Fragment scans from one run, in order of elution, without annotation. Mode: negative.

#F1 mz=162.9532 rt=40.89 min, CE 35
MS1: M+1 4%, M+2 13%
120.1178[2]
125.0495[100]
127.0186[82]
133.0374[3]
135.1813[4]
143.0824[2]

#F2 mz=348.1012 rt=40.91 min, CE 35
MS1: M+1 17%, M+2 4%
207.1474[100]
304.0677[83]

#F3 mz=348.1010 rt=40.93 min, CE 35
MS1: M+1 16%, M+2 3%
207.0879[100]
269.9853[1]
304.0490[84]

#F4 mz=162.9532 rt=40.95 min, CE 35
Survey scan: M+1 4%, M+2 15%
118.8634[3]
125.0294[91]
127.0089[100]
145.0636[3]
148.0552[4]

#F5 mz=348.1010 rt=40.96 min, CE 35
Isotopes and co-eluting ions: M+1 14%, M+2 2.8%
207.0548[100]
304.0974[84]

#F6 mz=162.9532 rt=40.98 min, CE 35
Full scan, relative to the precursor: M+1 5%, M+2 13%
118.9854[4]
125.0803[97]
127.0398[100]
135.0100[2]

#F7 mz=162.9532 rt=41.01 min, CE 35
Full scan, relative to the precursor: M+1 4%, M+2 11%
87.0288[2]
88.9882[3]
113.9630[3]
124.9866[88]
127.0622[100]
135.0553[3]

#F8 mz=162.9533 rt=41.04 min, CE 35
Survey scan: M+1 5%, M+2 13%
85.1063[4]
93.1138[3]
125.0039[94]
127.0024[100]

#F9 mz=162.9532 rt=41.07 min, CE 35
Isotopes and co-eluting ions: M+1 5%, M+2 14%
91.0174[2]
125.0659[100]
126.9863[81]
133.9017[3]

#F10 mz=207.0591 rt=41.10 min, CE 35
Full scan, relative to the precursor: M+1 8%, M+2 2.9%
71.9253[1]
74.0091[44]
83.9844[3]
134.1673[3]
146.8911[2]
161.0652[11]
163.0740[2]
164.1140[2]
173.0966[100]
189.1111[9]

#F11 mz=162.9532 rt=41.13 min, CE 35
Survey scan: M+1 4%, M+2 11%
119.0910[18]
124.9359[99]
127.0918[100]
133.0679[3]
143.0844[3]

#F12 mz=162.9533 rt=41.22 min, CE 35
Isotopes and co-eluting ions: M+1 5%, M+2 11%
57.0262[1]
89.0808[3]
119.0393[11]
125.0475[100]
127.0480[88]
130.8396[2]
162.9564[28]

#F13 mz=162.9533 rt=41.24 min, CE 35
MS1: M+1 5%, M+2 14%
119.0401[27]
125.0687[80]
127.0150[100]

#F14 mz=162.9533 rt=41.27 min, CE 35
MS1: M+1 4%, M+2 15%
112.9793[4]
125.0373[100]
127.0069[74]
135.1703[4]

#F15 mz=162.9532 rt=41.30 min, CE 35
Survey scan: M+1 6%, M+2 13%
118.9962[5]
125.0099[83]
126.9775[100]
143.1387[3]
144.9908[2]

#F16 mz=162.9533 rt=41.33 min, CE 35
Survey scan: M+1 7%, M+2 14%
72.1011[2]
89.1065[3]
120.1127[3]
125.0656[95]
127.0321[100]
143.1091[7]

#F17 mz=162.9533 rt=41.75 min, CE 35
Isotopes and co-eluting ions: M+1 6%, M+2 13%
77.0323[3]
119.0041[17]
125.0810[100]
126.9632[89]
134.9490[3]

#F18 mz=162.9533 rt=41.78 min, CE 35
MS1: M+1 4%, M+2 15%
99.0257[2]
100.8612[1]
125.0424[90]
127.0229[100]
133.0662[5]

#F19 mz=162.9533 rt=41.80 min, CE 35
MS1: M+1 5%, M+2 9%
61.9580[2]
103.0205[4]
119.0899[10]
125.0565[88]
126.9260[100]
134.0047[2]
135.0783[2]
143.0476[2]

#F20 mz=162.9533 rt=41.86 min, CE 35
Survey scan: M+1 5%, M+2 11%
61.0592[4]
90.9560[2]
101.0350[3]
107.0202[6]
116.8603[2]
125.0423[80]
127.0430[100]
143.0175[2]

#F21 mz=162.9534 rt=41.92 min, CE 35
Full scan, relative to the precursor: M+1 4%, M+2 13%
76.9707[2]
125.1041[70]
127.0106[100]
143.0422[3]
145.1223[4]

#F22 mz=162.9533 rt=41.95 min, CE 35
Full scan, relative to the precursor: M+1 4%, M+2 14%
100.9571[3]
125.0276[86]
126.9556[100]
133.8320[2]
135.1155[1]
162.9512[24]

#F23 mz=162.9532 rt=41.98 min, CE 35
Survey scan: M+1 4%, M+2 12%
62.0936[2]
77.0136[2]
118.9975[5]
125.0742[100]
127.0069[82]
143.1124[2]

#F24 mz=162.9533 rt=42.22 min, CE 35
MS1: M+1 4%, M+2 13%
119.0044[6]
125.0388[79]
126.9720[100]
132.9909[2]

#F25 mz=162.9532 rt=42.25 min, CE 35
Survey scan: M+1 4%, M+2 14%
125.0422[92]
127.0184[100]
144.9114[3]

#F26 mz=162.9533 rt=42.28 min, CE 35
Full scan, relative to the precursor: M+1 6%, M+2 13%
77.1100[2]
119.0474[7]
125.0294[100]
127.0382[89]
133.9081[5]
135.1269[8]

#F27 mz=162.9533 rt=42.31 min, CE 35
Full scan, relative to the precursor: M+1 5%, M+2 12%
101.0990[3]
119.0875[13]
124.9475[100]
127.0320[94]
134.9857[2]

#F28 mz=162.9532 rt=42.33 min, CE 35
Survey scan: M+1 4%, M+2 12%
85.9970[3]
89.1124[4]
125.0790[100]
126.9994[95]
131.0099[2]

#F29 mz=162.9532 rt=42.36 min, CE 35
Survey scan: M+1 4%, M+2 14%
97.0708[3]
101.0200[8]
125.0326[78]
127.0293[100]
130.9508[2]
147.1304[3]

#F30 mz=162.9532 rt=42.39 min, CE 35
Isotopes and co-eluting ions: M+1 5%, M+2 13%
71.0895[2]
89.0549[2]
125.0399[87]
126.9814[100]
144.9397[2]

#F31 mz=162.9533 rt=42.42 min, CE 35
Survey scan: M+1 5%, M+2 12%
120.8319[3]
125.0243[100]
126.9546[81]
145.0731[2]

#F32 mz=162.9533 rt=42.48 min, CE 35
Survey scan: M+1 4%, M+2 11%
93.0315[2]
118.9896[6]
125.0333[100]
126.9955[59]

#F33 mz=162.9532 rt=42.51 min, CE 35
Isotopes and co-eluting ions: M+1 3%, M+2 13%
89.1609[1]
119.2121[5]
125.0530[63]
127.0907[100]
130.6648[3]

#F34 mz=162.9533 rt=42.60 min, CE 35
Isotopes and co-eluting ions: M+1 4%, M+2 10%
60.9547[3]
113.0620[3]
125.0031[92]
126.9464[100]
134.9107[4]
144.8635[3]

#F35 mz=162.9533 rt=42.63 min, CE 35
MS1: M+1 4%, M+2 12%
124.9332[62]
127.0747[100]
142.9976[2]

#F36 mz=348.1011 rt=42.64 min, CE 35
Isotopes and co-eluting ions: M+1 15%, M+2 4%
207.1792[100]
304.0889[78]

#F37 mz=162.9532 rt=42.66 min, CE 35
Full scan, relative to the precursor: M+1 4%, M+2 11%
88.9211[3]
101.0995[6]
119.1149[13]
124.9578[100]
127.0531[96]

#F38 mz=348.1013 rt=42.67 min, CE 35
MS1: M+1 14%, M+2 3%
207.0713[100]
270.2248[1]
304.0498[88]

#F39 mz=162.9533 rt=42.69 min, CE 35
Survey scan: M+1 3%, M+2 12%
118.9497[7]
120.9949[2]
125.0532[96]
126.9820[100]

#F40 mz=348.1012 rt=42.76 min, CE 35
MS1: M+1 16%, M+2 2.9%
207.0484[100]
304.0311[84]

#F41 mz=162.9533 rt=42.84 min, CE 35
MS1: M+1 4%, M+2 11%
98.9270[3]
125.0877[100]
127.0298[80]
133.9570[3]
145.1158[2]

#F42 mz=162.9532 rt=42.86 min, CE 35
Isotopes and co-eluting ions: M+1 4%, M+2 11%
101.2259[2]
119.1803[4]
125.0763[70]
126.9761[100]

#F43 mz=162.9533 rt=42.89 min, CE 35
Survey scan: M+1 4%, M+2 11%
119.0904[3]
125.1157[81]
126.9946[100]
131.0880[5]
148.1542[3]

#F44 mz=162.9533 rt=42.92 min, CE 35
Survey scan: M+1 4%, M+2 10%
101.0504[2]
125.0560[85]
126.9601[100]
135.1487[4]
145.1260[5]

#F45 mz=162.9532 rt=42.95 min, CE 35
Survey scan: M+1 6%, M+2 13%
119.0913[4]
125.0121[100]
127.0189[91]
135.1149[3]

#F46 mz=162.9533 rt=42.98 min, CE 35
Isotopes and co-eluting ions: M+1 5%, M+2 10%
100.9061[1]
119.1036[5]
125.0194[100]
127.0309[97]
133.1599[2]
145.0842[4]

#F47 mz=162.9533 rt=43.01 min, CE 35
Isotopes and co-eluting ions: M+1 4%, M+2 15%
91.1288[2]
119.1482[3]
125.0493[100]
126.9919[100]
145.1270[3]

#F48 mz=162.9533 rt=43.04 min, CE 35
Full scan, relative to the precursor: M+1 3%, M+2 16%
125.0276[100]
127.0341[85]
134.1700[3]
134.9913[5]

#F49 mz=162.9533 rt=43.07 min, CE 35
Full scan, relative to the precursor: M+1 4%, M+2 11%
90.9422[3]
115.1574[2]
124.9808[100]
127.0369[85]
134.1038[2]

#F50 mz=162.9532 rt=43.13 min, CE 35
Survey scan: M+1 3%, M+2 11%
101.1379[5]
119.0706[3]
125.0813[95]
127.0076[100]
162.9493[37]

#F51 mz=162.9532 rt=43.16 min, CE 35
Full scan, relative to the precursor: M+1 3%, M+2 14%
119.0529[5]
125.0960[86]
127.0833[100]
134.0061[2]

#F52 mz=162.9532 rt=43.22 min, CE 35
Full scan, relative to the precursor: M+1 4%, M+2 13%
119.1215[2]
125.0125[70]
127.0413[100]
143.0235[3]

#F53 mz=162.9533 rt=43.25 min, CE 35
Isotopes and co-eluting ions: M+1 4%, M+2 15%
89.0381[3]
124.9777[77]
127.0260[100]

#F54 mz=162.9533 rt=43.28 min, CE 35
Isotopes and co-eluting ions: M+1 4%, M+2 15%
124.9739[100]
127.0572[76]

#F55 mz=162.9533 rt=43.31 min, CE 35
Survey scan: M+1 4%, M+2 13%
119.0213[5]
125.0321[85]
127.0282[100]
135.1198[2]

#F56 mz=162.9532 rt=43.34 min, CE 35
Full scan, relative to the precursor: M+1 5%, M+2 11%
124.9581[98]
126.9949[100]
145.1807[2]

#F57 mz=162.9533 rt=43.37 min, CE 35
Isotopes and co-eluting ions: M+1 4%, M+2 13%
61.0751[2]
76.8767[4]
118.9783[23]
125.0681[91]
127.0132[100]
142.8331[8]

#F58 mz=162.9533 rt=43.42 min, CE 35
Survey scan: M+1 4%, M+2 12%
118.9954[2]
125.0688[100]
127.0228[79]

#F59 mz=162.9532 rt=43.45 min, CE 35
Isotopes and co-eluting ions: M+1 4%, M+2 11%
89.1835[2]
125.0694[100]
127.0617[96]

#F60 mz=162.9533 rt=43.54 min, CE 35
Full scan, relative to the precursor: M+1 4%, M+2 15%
117.1274[2]
119.0443[11]
124.9565[88]
127.0617[100]
134.0406[2]

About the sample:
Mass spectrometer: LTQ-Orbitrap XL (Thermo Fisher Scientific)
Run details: blank injection
Study: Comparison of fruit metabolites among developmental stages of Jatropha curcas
